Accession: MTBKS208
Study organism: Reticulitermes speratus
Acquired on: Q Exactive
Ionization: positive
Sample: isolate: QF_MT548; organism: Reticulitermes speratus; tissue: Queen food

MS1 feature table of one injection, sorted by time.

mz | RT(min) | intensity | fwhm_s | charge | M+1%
380.3372 | 13.57 | 1.2e5 | 9 | 1 | 21
287.8884 | 13.57 | 1.2e5 | 6 | - | -
347.9461 | 13.57 | 1.0e5 | 15 | - | -
458.8735 | 13.57 | 3.4e4 | 5 | - | -
336.3264 | 13.57 | 2.8e4 | 7 | - | -
485.8344 | 13.57 | 2.8e4 | 44 | - | -
515.7399 | 13.57 | 2.4e4 | 28 | - | -
490.3181 | 13.57 | 2.3e4 | 23 | - | -
304.2818 | 13.62 | 3.8e4 | 98 | - | -
496.3401 | 13.62 | 2.9e4 | 13 | - | -
295.0037 | 13.62 | 2.8e4 | 237 | - | -
301.1264 | 13.65 | 2.8e4 | 80 | - | -
287.2083 | 13.67 | 3.0e4 | 31 | - | -
326.9201 | 13.70 | 5.2e4 | 9 | - | -
336.3109 | 13.73 | 4.0e4 | 9 | - | -
304.2868 | 13.73 | 2.4e4 | 16 | - | -
318.2634 | 13.77 | 2.3e4 | 30 | - | -
304.3060 | 13.79 | 7.3e4 | 9 | - | -
304.2971 | 13.82 | 5.2e4 | 10 | - | -
438.3791 | 13.84 | 4.0e4 | 50 | - | -
366.8650 | 13.84 | 2.6e4 | 29 | - | -
377.0185 | 13.89 | 1.2e5 | 9 | - | -
373.9629 | 13.89 | 1.2e5 | 7 | - | -
350.9466 | 13.89 | 1.1e5 | 7 | - | -
392.9938 | 13.89 | 8.7e4 | 7 | - | -
354.9320 | 13.89 | 6.9e4 | 10 | - | -
359.9936 | 13.89 | 6.6e4 | 7 | - | -
449.8146 | 13.89 | 6.0e4 | 12 | - | -
303.8854 | 13.89 | 5.0e4 | 11 | - | -
304.3039 | 13.99 | 7.0e4 | 25 | - | -
394.3527 | 14.02 | 2.9e4 | 47 | - | -
409.2014 | 14.02 | 2.6e4 | 111 | - | -
342.9675 | 14.08 | 5.5e4 | 10 | - | -
369.9284 | 14.08 | 5.0e4 | 18 | - | -
458.8733 | 14.08 | 3.6e4 | 14 | - | -
472.8044 | 14.08 | 3.0e4 | 20 | - | -
326.9202 | 14.12 | 7.8e4 | 8 | - | -
371.8504 | 14.12 | 7.8e4 | 8 | - | -
305.8986 | 14.12 | 7.1e4 | 15 | - | -
398.8116 | 14.12 | 6.3e4 | 8 | - | -
318.8868 | 14.12 | 5.9e4 | 8 | - | -
349.9470 | 14.12 | 4.6e4 | 14 | - | -
402.8212 | 14.12 | 3.0e4 | 23 | - | -
431.7775 | 14.12 | 2.7e4 | 18 | - | -
305.2690 | 14.12 | 2.6e4 | 34 | - | -
907.2605 | 14.15 | 2.5e4 | 58 | - | -
480.3088 | 14.18 | 1.2e5 | 9 | 1 | 30
304.1976 | 14.21 | 6.8e4 | 44 | - | -
306.2996 | 14.21 | 3.3e4 | 63 | - | -
570.4579 | 14.21 | 3.3e4 | 168 | - | -
289.2735 | 14.23 | 2.4e4 | 63 | - | -
287.8885 | 14.26 | 1.1e5 | 7 | - | -
347.9461 | 14.26 | 1.1e5 | 7 | - | -
404.8165 | 14.26 | 9.8e4 | 7 | - | -
304.1882 | 14.26 | 6.6e4 | 37 | - | -
269.2262 | 14.26 | 4.5e4 | 10 | - | -
515.7398 | 14.26 | 2.5e4 | 12 | - | -
763.2184 | 14.26 | 2.3e4 | 23 | - | -
326.9201 | 14.29 | 7.1e4 | 8 | - | -
371.8505 | 14.29 | 5.6e4 | 13 | - | -
332.9103 | 14.29 | 4.4e4 | 8 | - | -
485.2899 | 14.32 | 3.1e4 | 8 | - | -
304.2870 | 14.32 | 2.7e4 | 21 | - | -
357.2360 | 14.32 | 2.5e4 | 50 | - | -
304.2984 | 14.37 | 4.1e4 | 5 | - | -
526.4319 | 14.40 | 4.4e4 | 87 | - | -
672.3429 | 14.45 | 4.1e4 | 7 | - | -
659.2716 | 14.45 | 3.3e4 | 26 | - | -
278.2477 | 14.48 | 3.5e4 | 11 | - | -
287.8885 | 14.56 | 1.1e5 | 17 | - | -
347.9461 | 14.56 | 1.1e5 | 22 | - | -
326.9201 | 14.56 | 6.0e4 | 9 | - | -
482.4056 | 14.56 | 4.0e4 | 132 | - | -
360.9545 | 14.56 | 2.8e4 | 59 | - | -
287.2083 | 14.58 | 2.8e4 | 17 | - | -
305.2325 | 14.61 | 3.4e4 | 48 | - | -
271.2055 | 14.61 | 3.0e4 | 14 | - | -
373.9010 | 14.61 | 2.7e4 | 40 | - | -
304.1927 | 14.65 | 7.2e4 | 30 | - | -
269.2262 | 14.67 | 5.0e4 | 13 | - | -
440.4101 | 14.69 | 5.3e4 | 9 | - | -
371.8503 | 14.69 | 5.3e4 | 12 | - | -
305.8987 | 14.69 | 3.8e4 | 16 | - | -
378.9778 | 14.72 | 1.0e5 | 7 | - | -
359.9469 | 14.72 | 8.6e4 | 7 | - | -
317.9354 | 14.72 | 6.4e4 | 12 | - | -
380.0167 | 14.72 | 5.5e4 | 7 | - | -
304.1983 | 14.72 | 5.5e4 | 20 | - | -
350.9467 | 14.72 | 4.5e4 | 10 | - | -
377.0185 | 14.72 | 4.5e4 | 10 | - | -
336.9311 | 14.72 | 3.4e4 | 12 | - | -
373.3314 | 14.72 | 2.6e4 | 7 | - | -
304.1846 | 14.79 | 3.8e4 | 40 | - | -
304.2818 | 14.79 | 2.3e4 | 25 | - | -
475.2973 | 14.82 | 2.8e4 | 7 | - | -
492.3242 | 14.84 | 7.1e4 | 10 | 1 | 36
280.2636 | 14.87 | 7.2e4 | 8 | - | -
304.2926 | 14.87 | 4.0e4 | 24 | - | -
468.8431 | 15.00 | 7.3e4 | 8 | - | -
393.0655 | 15.00 | 5.6e4 | 10 | - | -
509.8737 | 15.00 | 4.4e4 | 17 | - | -
304.2769 | 15.00 | 4.4e4 | 305 | - | -
480.3088 | 15.04 | 8.4e4 | 10 | 1 | 30
304.1915 | 15.04 | 5.9e4 | 17 | - | -
349.3578 | 15.04 | 2.5e4 | 7 | - | -
339.3732 | 15.06 | 5.2e4 | 12 | - | -
304.3085 | 15.06 | 4.3e4 | 10 | - | -
501.8075 | 15.09 | 2.7e4 | 27 | - | -
352.3207 | 15.11 | 3.4e4 | 9 | - | -
371.8504 | 15.15 | 9.2e4 | 17 | - | -
326.9201 | 15.15 | 9.0e4 | 25 | - | -
398.8114 | 15.15 | 8.3e4 | 17 | - | -
305.8988 | 15.15 | 7.5e4 | 15 | - | -
369.9285 | 15.15 | 5.9e4 | 18 | - | -
318.8869 | 15.15 | 5.0e4 | 23 | - | -
314.8502 | 15.15 | 4.6e4 | 18 | - | -
458.8735 | 15.15 | 4.2e4 | 24 | - | -
345.9513 | 15.15 | 3.5e4 | 11 | - | -
289.8894 | 15.15 | 3.2e4 | 26 | - | -
402.8213 | 15.15 | 3.1e4 | 23 | - | -
472.8048 | 15.15 | 2.9e4 | 27 | - | -
330.8233 | 15.15 | 2.7e4 | 28 | - | -
414.7855 | 15.15 | 2.6e4 | 54 | - | -
369.8083 | 15.15 | 2.5e4 | 82 | - | -
333.9616 | 15.15 | 2.5e4 | 9 | - | -
417.8468 | 15.15 | 2.5e4 | 15 | - | -
485.8344 | 15.15 | 2.4e4 | 16 | - | -
341.9241 | 15.15 | 2.4e4 | 83 | - | -
431.7776 | 15.15 | 2.3e4 | 10 | - | -
382.8384 | 15.18 | 4.9e4 | 18 | - | -
312.3626 | 15.18 | 3.8e4 | 13 | - | -
315.9958 | 15.18 | 3.8e4 | 32 | - | -
400.8117 | 15.18 | 2.5e4 | 115 | - | -
273.2211 | 15.25 | 3.9e4 | 12 | - | -
285.2210 | 15.28 | 2.8e4 | 10 | - | -
359.9468 | 15.32 | 1.4e5 | 7 | - | -
393.0656 | 15.32 | 1.0e5 | 11 | - | -
373.9628 | 15.32 | 9.2e4 | 7 | - | -
468.8446 | 15.32 | 7.7e4 | 11 | - | -
377.0186 | 15.32 | 7.6e4 | 7 | - | -
350.9468 | 15.32 | 7.6e4 | 10 | - | -
262.0691 | 15.32 | 5.8e4 | 21 | - | -
331.9153 | 15.32 | 5.4e4 | 7 | - | -
336.9667 | 15.32 | 5.2e4 | 8 | - | -
354.9318 | 15.32 | 5.1e4 | 10 | - | -
304.1839 | 15.32 | 4.2e4 | 8 | - | -
287.2083 | 15.32 | 3.8e4 | 30 | - | -
390.3581 | 15.32 | 3.5e4 | 7 | - | -
364.9618 | 15.32 | 2.8e4 | 11 | - | -
281.0998 | 15.32 | 2.4e4 | 19 | - | -
287.2004 | 15.36 | 2.3e4 | 34 | - | -
323.9259 | 15.41 | 2.6e4 | 24 | - | -
282.2791 | 15.46 | 5.6e4 | 12 | - | -
304.2718 | 15.51 | 7.5e4 | 195 | - | -
304.2628 | 15.54 | 1.2e5 | 98 | - | -
304.1991 | 15.54 | 5.4e4 | 33 | - | -
458.1619 | 15.54 | 2.4e4 | 185 | - | -
304.1785 | 15.56 | 4.0e4 | 24 | - | -
304.3030 | 15.62 | 5.7e4 | 11 | - | -
763.2184 | 15.62 | 2.5e4 | 20 | - | -
371.8505 | 15.75 | 4.3e4 | 14 | - | -
355.3208 | 15.80 | 5.0e4 | 10 | - | -
378.9781 | 15.85 | 9.1e4 | 6 | - | -
359.9469 | 15.85 | 9.0e4 | 6 | - | -
350.9467 | 15.85 | 5.2e4 | 11 | - | -
380.0172 | 15.85 | 5.1e4 | 11 | - | -
377.0186 | 15.85 | 4.3e4 | 8 | - | -
468.8454 | 15.85 | 4.3e4 | 8 | - | -
305.2688 | 15.88 | 2.4e4 | 19 | - | -
354.3729 | 15.96 | 3.7e4 | 10 | - | -
287.2083 | 15.96 | 3.4e4 | 21 | - | -
446.2913 | 15.96 | 2.6e4 | 25 | - | -
836.2379 | 15.96 | 2.3e4 | 23 | - | -
285.2211 | 15.96 | 2.3e4 | 31 | - | -
304.1857 | 16.03 | 4.1e4 | 16 | - | -
304.2768 | 16.06 | 4.3e4 | 145 | - | -
305.2325 | 16.14 | 3.3e4 | 19 | - | -
411.1720 | 16.14 | 3.2e4 | 35 | - | -
583.3859 | 16.17 | 7.0e4 | 9 | 1 | 34
304.3078 | 16.19 | 7.0e4 | 28 | - | -
378.9780 | 16.22 | 7.1e4 | 10 | - | -
404.8166 | 16.24 | 6.2e4 | 10 | - | -
356.3882 | 16.28 | 4.8e4 | 8 | - | -
450.8261 | 16.28 | 2.3e4 | 40 | - | -
300.2905 | 16.33 | 3.6e4 | 9 | - | -
301.2014 | 16.33 | 2.4e4 | 113 | - | -
350.9823 | 16.35 | 1.3e5 | 8 | - | -
377.2289 | 16.35 | 1.0e5 | 117 | - | -
378.9778 | 16.35 | 9.3e4 | 9 | - | -
317.9354 | 16.35 | 8.7e4 | 9 | - | -
359.9471 | 16.35 | 8.0e4 | 8 | - | -
468.8452 | 16.35 | 6.8e4 | 11 | - | -
304.1884 | 16.35 | 6.2e4 | 18 | - | -
393.0656 | 16.35 | 5.9e4 | 8 | - | -
380.0174 | 16.35 | 5.2e4 | 8 | - | -
377.0186 | 16.35 | 4.6e4 | 14 | - | -
468.8010 | 16.35 | 2.4e4 | 19 | - | -
424.2511 | 16.39 | 5.1e4 | 8 | - | -
465.2774 | 16.39 | 4.8e4 | 8 | - | -
389.2428 | 16.39 | 3.8e4 | 9 | - | -
